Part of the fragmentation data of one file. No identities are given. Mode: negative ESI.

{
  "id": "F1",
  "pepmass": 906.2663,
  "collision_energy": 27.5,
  "mz": [116.9286, 99.9258],
  "intensity": [999, 42]
}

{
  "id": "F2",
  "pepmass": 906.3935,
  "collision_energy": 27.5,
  "mz": [121.0295, 320.1506, 278.1396, 115.0761, 343.1554, 72.9931, 114.0924, 331.1543, 209.8809, 437.7856],
  "intensity": [999, 174, 160, 56, 47, 43, 43, 43, 39, 38]
}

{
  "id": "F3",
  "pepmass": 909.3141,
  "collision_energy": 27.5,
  "mz": [343.1551, 565.1145, 328.1315, 533.0870, 389.0656, 388.0562, 403.0807, 415.0448],
  "intensity": [999, 969, 490, 461, 83, 61, 60, 32]
}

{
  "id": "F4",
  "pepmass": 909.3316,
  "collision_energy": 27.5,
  "mz": [262.1084, 788.4944, 909.3311, 152.8715, 401.4937, 72.9932, 263.0352],
  "intensity": [999, 249, 229, 221, 185, 182, 181]
}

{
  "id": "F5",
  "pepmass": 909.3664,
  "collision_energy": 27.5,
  "mz": [121.0295, 122.0328, 527.2224, 528.2225, 526.2175, 320.1583, 319.1553, 525.2169, 321.1618, 123.0342],
  "intensity": [999, 351, 299, 172, 142, 127, 72, 70, 69, 56]
}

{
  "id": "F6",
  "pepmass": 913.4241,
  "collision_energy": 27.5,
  "mz": [221.1548, 265.1445, 191.1444, 177.1285, 203.1440, 205.1235, 97.0296, 193.1595],
  "intensity": [999, 871, 123, 83, 65, 64, 40, 36]
}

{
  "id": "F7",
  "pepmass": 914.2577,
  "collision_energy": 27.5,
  "mz": [193.0506, 471.1146, 149.0608, 355.1035, 134.0373, 178.0271, 453.1046, 71.0138, 115.0036],
  "intensity": [999, 223, 181, 160, 103, 92, 86, 59, 45]
}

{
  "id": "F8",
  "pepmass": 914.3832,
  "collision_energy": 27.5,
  "mz": [218.0828, 236.0933, 218.1263, 187.0393, 80.9264, 713.6022, 64.9726],
  "intensity": [999, 853, 653, 634, 566, 546, 518]
}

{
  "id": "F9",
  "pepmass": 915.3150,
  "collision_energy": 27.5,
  "mz": [300.0276, 463.0887, 301.0354, 271.0251, 151.0035, 178.9988, 255.0305],
  "intensity": [999, 878, 393, 52, 37, 32, 32]
}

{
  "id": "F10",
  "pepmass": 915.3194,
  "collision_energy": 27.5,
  "mz": [121.0295, 122.0328, 528.2197, 527.2176, 617.0591, 526.2169, 546.9480, 86.0351, 741.4509, 200.0007],
  "intensity": [999, 406, 132, 129, 85, 79, 76, 75, 75, 63]
}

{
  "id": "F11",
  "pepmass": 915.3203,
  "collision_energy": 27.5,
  "mz": [121.0297, 122.0327, 198.1065, 543.8790, 177.0939, 65.9405],
  "intensity": [999, 305, 270, 251, 231, 183]
}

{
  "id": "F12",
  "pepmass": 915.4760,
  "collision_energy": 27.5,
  "mz": [329.2335, 211.1341, 229.1445, 171.1028, 183.1395, 99.0814],
  "intensity": [999, 367, 238, 77, 53, 34]
}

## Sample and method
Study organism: Taxus wallichiana var. chinensis
Acquired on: Q Exactive
Study: Reference metabolome of Taxus wallichiana var. chinensis, several tissues, redundant spectra removed
